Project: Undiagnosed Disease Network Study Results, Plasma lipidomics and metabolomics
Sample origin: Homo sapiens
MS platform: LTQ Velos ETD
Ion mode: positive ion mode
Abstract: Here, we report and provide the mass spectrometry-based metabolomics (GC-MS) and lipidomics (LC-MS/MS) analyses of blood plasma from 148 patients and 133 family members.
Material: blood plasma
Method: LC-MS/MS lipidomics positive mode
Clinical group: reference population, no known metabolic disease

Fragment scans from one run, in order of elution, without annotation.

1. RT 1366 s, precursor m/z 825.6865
Peak m/z	abundance (%)
184.056	100
642.771	1
764.730	2
765.704	10
766.675	19
795.536	1
796.405	4
807.793	24

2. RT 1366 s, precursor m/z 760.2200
Peak m/z	abundance (%)
147.066	8
149.045	35
151.042	5
184.074	100
221.085	20
222.086	5
223.081	6
225.044	13
239.096	7
281.052	35
282.052	11
283.049	14
299.063	27
300.063	12
301.059	13
341.019	19
342.019	10
343.017	15
344.977	6
355.071	10
356.073	6
357.069	10
359.030	17
360.030	7
361.027	13
415.037	10
416.039	8
417.036	16

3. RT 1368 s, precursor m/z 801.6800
Peak m/z	abundance (%)
184.075	100
185.033	17
186.027	3
782.785	17
783.784	8

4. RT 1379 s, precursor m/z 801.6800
Peak m/z	abundance (%)
184.038	100
185.028	12
186.066	1
198.080	1
782.714	13
783.734	7

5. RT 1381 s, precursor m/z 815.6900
Peak m/z	abundance (%)
184.035	100
185.071	30
186.050	9
669.694	1
690.749	2
691.800	5
755.662	3
756.745	5
785.428	3
786.358	1
794.675	1
796.844	5
797.798	31
807.328	1

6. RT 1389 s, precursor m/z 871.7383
Peak m/z	abundance (%)
184.158	4
278.768	6
323.069	3
325.208	3
367.194	3
379.277	3
427.265	3
490.427	7
542.244	3
554.444	3
612.498	4
633.503	7
679.764	4
686.457	7
688.474	100
689.572	13
701.501	5
702.494	7
742.688	3
809.977	7
812.600	73
813.658	50
835.931	6
853.766	19
854.803	7
855.742	9
858.450	4
866.803	5

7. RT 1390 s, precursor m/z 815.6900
Peak m/z	abundance (%)
184.099	100
185.078	28
186.074	9
796.828	2
797.823	27

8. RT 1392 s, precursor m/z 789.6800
Peak m/z	abundance (%)
184.097	100
185.074	16
186.090	3
770.766	17
771.762	6

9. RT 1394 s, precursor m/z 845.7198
Peak m/z	abundance (%)
104.107	12
184.074	100
185.078	10
215.029	3
264.270	9
369.981	5
390.376	4
429.796	2
430.306	3
491.299	3
491.797	7
492.295	5
520.830	12
521.333	16
521.832	16
522.331	4
612.611	18
613.614	11
630.620	8
631.631	4
637.370	3
638.376	4
639.367	3
674.521	2
797.606	3
798.086	3
798.499	2
816.531	4

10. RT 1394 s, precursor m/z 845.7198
Peak m/z	abundance (%)
184.119	13
460.403	2
521.432	6
522.259	3
530.127	18
530.895	17
531.503	8
543.557	2
607.493	4
612.791	4
613.797	2
630.734	37
631.719	20
632.780	2
656.806	3
662.562	3
754.549	4
786.552	3
806.994	10
809.833	2
810.688	2
814.923	2
816.062	31
816.758	11
827.113	3
827.890	14
836.519	100
837.271	30

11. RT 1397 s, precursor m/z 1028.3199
Peak m/z	abundance (%)
149.045	2
163.061	5
207.032	1
207.070	3
223.064	6
225.045	2
237.080	100
238.081	21
239.077	15
281.053	2
299.063	1
311.099	5
312.101	1
313.098	2
355.068	1
827.277	1

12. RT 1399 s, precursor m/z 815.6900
Peak m/z	abundance (%)
184.045	100
185.041	26
186.040	10
796.695	2
797.704	26
806.904	1

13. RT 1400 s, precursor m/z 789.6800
Peak m/z	abundance (%)
184.054	100
185.060	17
186.019	4
770.682	12
771.713	11
789.674	2

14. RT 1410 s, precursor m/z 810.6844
Peak m/z	abundance (%)
104.107	1
125.000	4
146.982	13
184.074	100
185.077	4
262.254	6
263.257	3
264.272	2
278.285	4
279.289	1
283.262	1
311.296	1
555.366	2
587.605	1
604.603	1
626.586	50
627.590	56
630.616	1
750.580	19
751.583	25

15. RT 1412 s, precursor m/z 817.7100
Peak m/z	abundance (%)
184.101	100
185.061	27
186.043	10
760.768	2
761.674	13
774.753	1
787.443	1
788.667	2
798.792	2
799.797	16

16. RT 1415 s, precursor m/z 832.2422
Peak m/z	abundance (%)
147.066	7
149.045	30
167.056	4
184.074	41
185.078	5
207.033	4
221.085	45
225.044	17
239.096	16
267.000	9
281.052	43
285.011	20
295.103	2
299.063	38
326.967	5
341.019	23
344.978	8
355.071	100
359.030	19
400.986	11
415.038	23
418.997	4
429.090	6
460.952	3
489.058	2

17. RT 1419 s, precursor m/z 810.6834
Peak m/z	abundance (%)
104.107	1
125.000	4
146.982	7
184.074	100
185.078	4
198.089	2
262.254	6
264.269	5
280.268	1
283.264	2
626.586	25
627.590	25
750.581	10
751.584	13
810.682	3

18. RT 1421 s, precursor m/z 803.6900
Peak m/z	abundance (%)
184.087	100
185.027	16
186.034	3
784.766	17
785.763	8

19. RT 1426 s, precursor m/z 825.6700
Peak m/z	abundance (%)
146.982	8
184.074	1
619.622	1
620.626	2
640.603	9
641.607	39
642.610	73
764.598	2
765.599	38
766.601	100
767.600	1
825.677	25

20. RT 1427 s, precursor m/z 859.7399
Peak m/z	abundance (%)
91.054	3
93.070	2
95.086	3
104.107	3
105.071	3
107.085	2
109.102	2
119.086	3
121.102	2
125.000	3
131.086	3
184.074	100
185.077	5
205.029	2
259.739	2
376.393	5
377.398	2
385.275	25
386.278	22
394.410	2
428.828	2
474.372	6
475.376	6
527.047	2
600.604	3
621.378	3
781.564	3
808.229	2

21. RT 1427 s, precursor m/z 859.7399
Peak m/z	abundance (%)
184.050	10
385.278	20
386.351	19
469.467	4
474.456	100
475.437	92
476.202	2
572.807	2
585.562	2
601.679	3
618.747	2
619.826	2
621.390	9
676.715	4
718.815	6
785.600	2
799.784	5
800.773	8
801.754	2
823.870	5
824.837	5
827.774	2
829.971	29
830.956	7
841.748	58
842.841	3
850.531	12
851.388	2

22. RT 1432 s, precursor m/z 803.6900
Peak m/z	abundance (%)
184.041	100
185.038	16
186.041	2
784.733	12
785.826	9

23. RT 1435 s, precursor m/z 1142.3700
Peak m/z	abundance (%)
599.549	28
821.499	34
823.821	48
829.853	41
835.861	36
846.292	32
849.962	38
874.841	31
876.673	31
900.849	54
901.892	100
902.929	55
929.265	41
1013.001	30
1054.103	35
1057.770	43
1066.642	30
1079.886	27
1082.125	66
1082.962	94
1084.277	62
1084.956	30
1104.868	31
1106.957	48
1111.257	49
1120.983	28
1123.566	40
1125.081	42

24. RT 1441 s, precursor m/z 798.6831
Peak m/z	abundance (%)
104.107	2
125.000	3
184.074	100
185.078	8
223.768	1
250.253	2
252.269	3
264.269	26
278.287	1
282.281	3
311.012	1
436.265	1
443.701	1
480.734	1
515.375	1
588.618	1
614.628	2
615.625	3
739.551	1
766.956	1

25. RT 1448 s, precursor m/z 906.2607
Peak m/z	abundance (%)
125.000	3
147.066	9
149.045	41
167.056	6
184.074	82
185.078	10
207.033	9
209.012	3
221.085	66
225.044	36
239.096	24
267.000	11
281.052	46
285.010	28
295.103	5
299.063	37
324.988	3
326.967	5
341.019	74
344.977	8
355.071	100
359.030	63
400.986	18
415.038	20
418.997	6
429.090	32
475.004	6
489.056	3

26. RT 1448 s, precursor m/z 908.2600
Peak m/z	abundance (%)
104.107	11
149.045	22
166.063	11
184.074	60
220.074	8
221.085	29
222.086	6
223.082	5
225.044	16
239.096	12
279.148	100
280.150	6
281.052	18
282.053	6
285.010	10
299.063	11
341.019	25
342.019	10
343.017	11
355.071	32
356.072	15
357.070	16
359.030	21
360.030	8
361.028	10
415.038	5
429.090	7
431.089	7

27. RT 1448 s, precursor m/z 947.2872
Peak m/z	abundance (%)
104.107	3
125.001	4
183.060	2
184.074	100
185.078	3
194.938	2
379.210	1
462.852	1
476.412	2
500.306	2
523.877	2
556.353	3
569.299	2
649.318	5
654.611	3
681.639	2
708.388	4
709.406	3
745.022	2
778.607	2
815.688	2
869.534	2
875.058	2
889.633	3

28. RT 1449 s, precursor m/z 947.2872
Peak m/z	abundance (%)
708.479	3
709.439	1
815.699	100
816.465	3
829.862	2
837.804	3
838.805	1
864.770	2
883.783	1
886.924	2
887.730	2
888.739	2
928.811	5
929.739	2

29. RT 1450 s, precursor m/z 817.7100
Peak m/z	abundance (%)
184.085	100
185.077	27
186.113	8
798.864	2
799.903	25

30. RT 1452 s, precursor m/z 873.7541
Peak m/z	abundance (%)
184.117	13
454.402	8
488.483	15
590.646	11
599.437	14
600.799	8
603.326	9
633.844	8
635.367	66
659.536	9
690.069	25
690.731	46
749.676	11
767.411	20
814.030	15
814.681	45
815.786	54
837.854	33
838.850	14
839.948	11
843.505	11
844.876	16
845.964	13
846.594	10
854.708	15
855.704	100
856.626	58
864.720	31
